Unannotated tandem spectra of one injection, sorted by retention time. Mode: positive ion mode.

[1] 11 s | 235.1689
strong (>30%): 179.0744 217.2044
medium (5-30%): 108.9719 164.9868 175.0309 180.0123 181.0630 189.0704 192.9094 218.1639

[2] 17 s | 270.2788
strong (>30%): 270.2825
medium (5-30%): 205.1114 206.8589 252.0690 253.2121
weak (<5%): 123.0606 153.9428 217.0796 235.0892 243.8920

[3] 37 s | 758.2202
strong (>30%): 281.0450 298.9926 355.0959 429.1021 503.1151
medium (5-30%): 341.0005 500.9938 712.5715 739.9051 740.6235

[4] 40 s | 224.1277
strong (>30%): 124.8868 149.0071 164.1376 166.0603 167.1697 181.0410 181.8646 182.9340 206.0790 207.1805

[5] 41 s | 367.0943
strong (>30%): 309.0735 340.0636 349.2891
medium (5-30%): 225.1602 249.2674 269.0947 307.3657 323.1996 325.2293 337.3249

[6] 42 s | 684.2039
strong (>30%): 355.1183 429.0528
medium (5-30%): 281.2175 341.0772 430.2334 585.0709 639.5992 640.8705 666.1322
weak (<5%): 667.2076

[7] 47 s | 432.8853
strong (>30%): 320.9734 322.9958
medium (5-30%): 149.1625 208.9655 289.1958 318.9788 321.8976 344.1692 387.3051 415.2372

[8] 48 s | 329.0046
strong (>30%): 251.0840 253.0164
medium (5-30%): 174.9984 176.8960 209.0810 209.9576 297.0279 311.1357 312.1238
weak (<5%): 122.9852

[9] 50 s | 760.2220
strong (>30%): 281.0063 282.0866 282.9338 430.2514 503.2012 505.1412 716.4527
medium (5-30%): 184.2013 299.9867 751.6511

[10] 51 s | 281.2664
strong (>30%): 247.2430 265.2563
medium (5-30%): 212.2123 246.2762 264.2265
weak (<5%): 128.0508 149.0567 163.1562 177.2170 184.1647

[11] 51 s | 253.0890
strong (>30%): 128.9585 235.2107
medium (5-30%): 177.0463 189.2207 193.0409 195.1170 211.0501 212.0405 217.1938 236.1548

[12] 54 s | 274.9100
strong (>30%): 257.2985
medium (5-30%): 106.9893 123.0962 128.8661 147.0642 160.0869 191.1884 215.1346 255.7621 258.1518

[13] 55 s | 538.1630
strong (>30%): 505.0150 521.2046
medium (5-30%): 281.0222 283.1193 378.7753 440.8736 452.8696 507.4718 519.6180 520.4882

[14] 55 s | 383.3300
strong (>30%): 322.9064 364.8018 365.4193
medium (5-30%): 183.0900 185.2053 259.1682 263.1939 293.1508 320.9040 340.8962

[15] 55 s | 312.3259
strong (>30%): 312.3257
medium (5-30%): 128.9536 226.9049 271.1673
weak (<5%): 220.9042 253.8894 301.8438 309.7376

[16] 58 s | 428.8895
strong (>30%): 318.9588 341.1958
medium (5-30%): 208.9799 270.3257 296.7172 359.0664 369.1891 371.0769 423.2991
weak (<5%): 129.0849

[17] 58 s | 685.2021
strong (>30%): 429.4087 430.2155 431.2273 669.0109
medium (5-30%): 343.2870 355.1754 357.1662 557.1920 642.5844 663.9566

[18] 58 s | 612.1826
strong (>30%): 355.1279 356.1041 357.1278 595.1052
medium (5-30%): 223.1322 373.1095 535.8445 548.7578 579.1347 593.8912

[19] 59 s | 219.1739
strong (>30%): 219.1739
medium (5-30%): 140.9998
weak (<5%): 123.8938 126.0536 158.9077 161.1288 166.9518 169.1607

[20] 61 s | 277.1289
strong (>30%): 203.0227 235.1545 259.1076
medium (5-30%): 179.1368 182.8333 193.1125 218.9986 221.2549 231.1252 235.9493

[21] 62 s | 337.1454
strong (>30%): 109.0407 276.9611 291.9742 301.2174 319.2723
medium (5-30%): 183.0083 223.1426 249.2736 278.9004 320.9272

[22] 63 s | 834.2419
strong (>30%): 355.1206 356.1229 747.6037
medium (5-30%): 280.9636 357.1542 428.9320 503.9917 605.7466 748.7634 816.1398

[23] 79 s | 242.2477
strong (>30%): 224.2008 225.0897
medium (5-30%): 125.0211 156.8894 159.1713 164.1585 185.0075 198.2437 199.0833 226.2373

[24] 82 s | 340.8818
strong (>30%): 323.0284
medium (5-30%): 165.1701 183.2141 251.9890 282.7750 296.8980 297.8998 324.1484 325.1283 326.0680

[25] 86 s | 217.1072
strong (>30%): 155.0309 173.0242 199.1519
medium (5-30%): 110.9931 161.9924 175.1124 176.9594 200.1215
weak (<5%): 157.1778 189.9106

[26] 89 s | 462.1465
strong (>30%): 445.1297
medium (5-30%): 376.9690 399.4822
weak (<5%): 140.9523 155.0360 273.1837 383.0073 421.0669 422.0038 444.2227

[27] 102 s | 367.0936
strong (>30%): 306.9674 309.0347 340.0738 349.1971
medium (5-30%): 154.9338 173.2257 213.2459 331.4118 339.2483 350.2760

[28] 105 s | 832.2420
strong (>30%): 281.0473 355.0302 429.1592
medium (5-30%): 267.0023 341.2254 503.2394 608.8545 745.6989 809.9693 815.4922

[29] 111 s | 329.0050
strong (>30%): 251.0127 252.9885
medium (5-30%): 209.1754 311.2148
weak (<5%): 175.1047 176.9912 197.1917 217.0211 254.1188 270.0161

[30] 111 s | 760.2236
strong (>30%): 301.1074 369.2128 431.1562 503.1262 504.2688 505.1204 575.5885
medium (5-30%): 280.9809 283.1263 626.2702

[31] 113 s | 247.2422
strong (>30%): 109.0595 121.0260 123.1078 124.1508 135.0744 151.1039 163.2001 177.1891 191.2196 229.1198

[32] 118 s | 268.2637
strong (>30%): 233.2756 251.2368
medium (5-30%): 156.1059 182.9954 195.0716 200.0211 226.0490
weak (<5%): 119.0271 149.1148 194.1489

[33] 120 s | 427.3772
strong (>30%): 269.1444 315.3436
medium (5-30%): 111.0530 129.0363 185.0795 251.2343 287.2289 328.8241 367.1793 409.6642

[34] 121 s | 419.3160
strong (>30%): 275.2081
medium (5-30%): 293.2780 322.1800 359.0292 361.2780 375.3357 383.4233 396.8342 400.7292 402.2843

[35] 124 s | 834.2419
strong (>30%): 355.0269 357.1243 747.6234
medium (5-30%): 267.0095 281.0984 356.0571 429.0645 503.1987 579.2910 732.8486

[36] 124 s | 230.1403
strong (>30%): 212.1704
medium (5-30%): 113.0733 125.9968 128.9238 171.0441 184.1393 186.0217 189.1567

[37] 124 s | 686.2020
strong (>30%): 429.2487 430.1605 431.1164
medium (5-30%): 357.1856 566.0414 597.2007 600.9590 642.9628 668.0287 668.8382

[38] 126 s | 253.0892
strong (>30%): 235.1491
medium (5-30%): 128.9534 137.0456 156.8917 175.1013 177.2008 195.0554 198.1093 211.0582 217.2554

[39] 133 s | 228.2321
strong (>30%): 210.2270 211.1777
medium (5-30%): 128.0277 165.0215 172.1376 175.1494 183.0630 187.1399 192.2046 196.2131

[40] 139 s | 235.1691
strong (>30%): 179.0641 207.0348 217.2050
medium (5-30%): 106.9836 128.9063 135.0474 176.1754 189.1778 193.0586 199.0890

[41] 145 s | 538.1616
strong (>30%): 505.1941 521.1512
medium (5-30%): 281.1068 282.0838 283.0838 463.0820 508.5577 519.9812 530.2007
weak (<5%): 299.0856

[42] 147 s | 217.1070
strong (>30%): 155.0994 173.0859 199.1435
medium (5-30%): 130.0403 135.0513 156.1897 189.1331
weak (<5%): 111.0519 129.0906 174.1330

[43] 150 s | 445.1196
strong (>30%): 429.0825 436.9804
medium (5-30%): 340.9782 424.9592 427.0281
weak (<5%): 358.9392 400.6606 427.9731 429.6962 437.7144

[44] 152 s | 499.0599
strong (>30%): 400.9812 481.3086
medium (5-30%): 379.0857 399.1052 414.1635 427.3265 439.2777 441.0310 455.3394 480.2855

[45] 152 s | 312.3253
strong (>30%): 312.3255
medium (5-30%): 271.1685
weak (<5%): 97.0330 109.1120 124.8983 169.9417 204.1813 214.9874 226.9004 264.9591

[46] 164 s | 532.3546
strong (>30%): 375.1719 431.2342 487.2969
medium (5-30%): 532.3550
weak (<5%): 319.1084

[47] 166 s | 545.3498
strong (>30%): 527.4877 528.5170 536.7569 545.3491
medium (5-30%): 464.3930 482.4893 500.2580 501.4254 510.3482 518.6324

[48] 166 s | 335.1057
strong (>30%): 159.9694 176.0008 217.0130
medium (5-30%): 219.9579 317.0854
weak (<5%): 203.0815 307.2722 326.7196

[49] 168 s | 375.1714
strong (>30%): 263.0466 319.1090 375.1719

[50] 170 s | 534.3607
strong (>30%): 376.1750 377.1780 432.2372 433.2404 489.3025
medium (5-30%): 375.1714 488.2990 534.3620
weak (<5%): 320.1101 321.1080

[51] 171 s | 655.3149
strong (>30%): 181.0261 313.1198 369.1825 543.1907 599.2531
medium (5-30%): 175.0154 227.0470 257.0574 283.1092 487.1283

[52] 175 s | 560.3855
strong (>30%): 497.3670 515.3340 542.3082 543.3775 551.8070
medium (5-30%): 479.2928 487.4411 524.6043 525.4297 549.1238

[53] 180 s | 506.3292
strong (>30%): 376.1748 377.1780 433.2401 489.3022
medium (5-30%): 320.1150 375.1719 387.1725 432.2374
weak (<5%): 321.1164 443.2371

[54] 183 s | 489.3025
strong (>30%): 376.1750 377.1780 433.2406
medium (5-30%): 320.1120 321.1153 375.1717 432.2371
weak (<5%): 133.0856 319.1089 489.3031

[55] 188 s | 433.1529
strong (>30%): 377.1297 416.2371
medium (5-30%): 244.9387 279.0591 320.9496 376.2018 415.2459
weak (<5%): 223.0640 378.0351 424.6555

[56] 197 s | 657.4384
strong (>30%): 493.1125 544.1944 545.1964 575.2827 601.2578
medium (5-30%): 181.0259 247.0923 370.1854 371.1893 600.2523

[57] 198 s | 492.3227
strong (>30%): 104.9921 164.9201 186.9957 246.9240 247.0036 418.2218 437.2450
medium (5-30%): 160.0337 162.0509 449.9433

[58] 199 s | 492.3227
strong (>30%): 329.0685 410.0083 411.0154 437.3685 474.2814 475.4248
medium (5-30%): 328.0890 432.2202 433.2728 436.3936

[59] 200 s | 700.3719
strong (>30%): 128.9532 215.9969 241.3046 248.2979 302.2785 312.1216 371.9641 372.1658 621.3466 658.5206

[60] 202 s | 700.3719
strong (>30%): 510.3478 537.1783 618.1407 618.9860 624.2238 642.0155 656.2640 671.4840 682.5441 683.4119

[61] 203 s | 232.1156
strong (>30%): 173.0089
medium (5-30%): 85.0240 174.2060
weak (<5%): 186.1702 214.0606 215.2289

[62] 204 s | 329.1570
strong (>30%): 197.0662 255.1315
medium (5-30%): 123.0489 136.9751 181.0465 183.0112 195.0565 237.1531 253.0121 269.1543

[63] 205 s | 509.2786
strong (>30%): 509.2787
medium (5-30%): 453.2160
weak (<5%): 128.9530 454.2216

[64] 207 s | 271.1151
strong (>30%): 139.0711 197.0138 199.1081 253.1915
medium (5-30%): 113.0582 123.0526 137.0032 171.1487 187.0143 236.2821

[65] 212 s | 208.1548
strong (>30%): 88.1243 150.1667 180.2259 190.2304
medium (5-30%): 113.0530 126.1566 131.8945 147.1785 148.1147 172.1318

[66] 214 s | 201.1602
strong (>30%): 74.1021 138.1685
medium (5-30%): 114.1500 128.0743 141.1203 155.1579 156.1393 168.1879 171.1269 184.1611

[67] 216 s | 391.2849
strong (>30%): 113.0325 148.9011 279.1500
medium (5-30%): 167.0442 261.1162 374.1060
weak (<5%): 335.3609 347.0363 361.7888 373.2345

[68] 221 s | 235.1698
strong (>30%): 179.1197 217.0971
medium (5-30%): 123.1105 147.1268 177.1261 189.1544 191.1806 219.0928
weak (<5%): 129.0838 200.1275

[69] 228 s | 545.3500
strong (>30%): 381.1128 414.2869 485.5715 487.4504 523.1579 527.1243 528.2729 536.7332 537.4425
medium (5-30%): 500.7637

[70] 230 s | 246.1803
strong (>30%): 187.0485 201.0768
weak (<5%): 85.0245 219.1243 228.1732 229.1064

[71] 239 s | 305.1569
strong (>30%): 287.2598
medium (5-30%): 137.1100 165.1515 168.1955 200.9839 245.1057 247.2378 259.2129 270.1801 288.2308

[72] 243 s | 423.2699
strong (>30%): 347.2638 365.1684 405.3220 415.0139
medium (5-30%): 213.1294 363.1432 366.2764 378.3105 386.9892 406.2401

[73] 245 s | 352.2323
strong (>30%): 113.0838 289.0995 334.2962
medium (5-30%): 97.0374 99.0072 101.0884 111.0816 255.1535 278.2505 335.1978

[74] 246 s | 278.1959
strong (>30%): 215.0750 261.1831
medium (5-30%): 115.1309 136.9904 181.1725 205.1692 218.1348 221.1294 243.1906 260.1696

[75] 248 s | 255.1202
strong (>30%): 123.0390 181.0099 195.0776 237.1130
medium (5-30%): 136.9532 137.9978 140.0491 197.0261 219.2159 238.2432

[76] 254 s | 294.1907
strong (>30%): 231.1152 276.2695 277.2322
medium (5-30%): 101.0808 123.0608 170.1461 181.1559 210.2221 220.1754 259.3131

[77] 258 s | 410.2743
strong (>30%): 122.9687 313.1393 329.1956 347.1770 365.2006 392.3314
medium (5-30%): 96.9670 141.0709 295.1960 393.1883

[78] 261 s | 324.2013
strong (>30%): 193.0782 289.2170 306.3038 307.2301
medium (5-30%): 237.2282 251.1732 265.2566 288.3275 290.3112 308.2957

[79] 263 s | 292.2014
strong (>30%): 274.2125 275.1929
medium (5-30%): 143.0458 170.0620 209.0928 215.2415 239.2812 257.2632
weak (<5%): 184.1315 247.1730

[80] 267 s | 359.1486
strong (>30%): 251.0301 267.0420 341.1249
medium (5-30%): 91.0467 96.9766 126.9389 144.9374 231.0176 249.0397 271.1624

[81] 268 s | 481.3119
strong (>30%): 405.3091 423.2396
medium (5-30%): 123.0818 157.0786 215.0847 369.2914 387.3290 421.4713 436.2854 463.2471

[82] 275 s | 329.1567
strong (>30%): 197.0222 255.1042
medium (5-30%): 136.9007 138.9888 181.0825 182.9801 250.9973 253.0367 269.1586 311.2155

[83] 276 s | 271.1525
strong (>30%): 197.1145 271.1509
medium (5-30%): 123.0415 138.0648 139.0729 181.0818 183.0622
weak (<5%): 130.0860 173.0977 199.1318

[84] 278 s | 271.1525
strong (>30%): 138.9733 197.0584 253.1381
medium (5-30%): 112.9846 182.9865 187.1243 199.0190 211.1303 238.9921 254.2208

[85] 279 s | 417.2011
strong (>30%): 197.0950 329.2453 372.1995 381.3363 399.3558
medium (5-30%): 195.2486 211.1248 311.2417 354.3333 400.1344

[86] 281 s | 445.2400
strong (>30%): 195.0199 253.0932 311.2321 313.1784 371.2183 385.2706 429.0979
medium (5-30%): 181.0050 239.1421 255.1831

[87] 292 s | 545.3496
strong (>30%): 411.3702 429.3221 471.3374 485.2890 527.2482 528.2000
medium (5-30%): 255.2607 397.2476 425.2728 501.1627

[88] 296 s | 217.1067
strong (>30%): 155.0126 161.0625 173.0845 175.1060 189.1423 199.0899 200.1280
medium (5-30%): 142.1196 159.1426 185.2219

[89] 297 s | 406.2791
strong (>30%): 304.1635
medium (5-30%): 167.0562 305.1784 309.1792 322.2618 325.2522 343.1949 361.3222 388.2775
weak (<5%): 291.2512

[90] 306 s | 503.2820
strong (>30%): 195.0078 253.0739 311.1698 369.2301 371.2555 429.2967 443.2895
medium (5-30%): 239.1231 365.3079 485.4243

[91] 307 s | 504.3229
strong (>30%): 375.1713 376.1750 432.2376
medium (5-30%): 320.1136 431.2344 488.3016 489.5137
weak (<5%): 193.9184 221.7501 319.1073

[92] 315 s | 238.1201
strong (>30%): 156.0858 220.1147 221.1192
medium (5-30%): 180.0281 185.1497 203.0898
weak (<5%): 157.1411 192.1477 196.0541 202.1973

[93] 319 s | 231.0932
strong (>30%): 231.0929
weak (<5%): 147.0807 175.0154 175.0749 175.1117 189.0913 203.0712 203.1065 213.1273 214.1428

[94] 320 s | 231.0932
strong (>30%): 174.9950 203.0903 213.0752 214.0823
medium (5-30%): 104.9623 109.1289 171.1373 173.0714 187.0764 189.0958

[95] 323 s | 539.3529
strong (>30%): 215.0138 445.2717 463.4063 481.3644
medium (5-30%): 123.0568 181.1011 427.1664 462.5020 521.3225 522.1938

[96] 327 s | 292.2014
strong (>30%): 292.2038
medium (5-30%): 257.1527 274.2021 275.1831
weak (<5%): 170.1323 194.1589 208.1814 209.1425 210.0699 239.1863

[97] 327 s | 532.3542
strong (>30%): 375.1715 431.2338
medium (5-30%): 487.2966 532.3546
weak (<5%): 319.1093

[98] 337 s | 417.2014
strong (>30%): 372.3168 399.3103
medium (5-30%): 223.0899 284.9366 329.1930 357.2556 359.2493 381.1806 385.3230 409.3960

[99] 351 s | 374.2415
strong (>30%): 319.1433
medium (5-30%): 356.3748
weak (<5%): 263.0669 291.2414 311.3118 329.2699 357.3630

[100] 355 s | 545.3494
strong (>30%): 179.0912 353.2271 413.3869 425.2914 429.2637 471.3671 485.3159 509.3908 527.3671 545.3505

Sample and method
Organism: Homo sapiens
Acquired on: LTQ Orbitrap Velos
Method: lipidomics, positive mode
Time: 18 hours
Material: Calu-3 2B4 cells
Treatment: mock infection
Dataset: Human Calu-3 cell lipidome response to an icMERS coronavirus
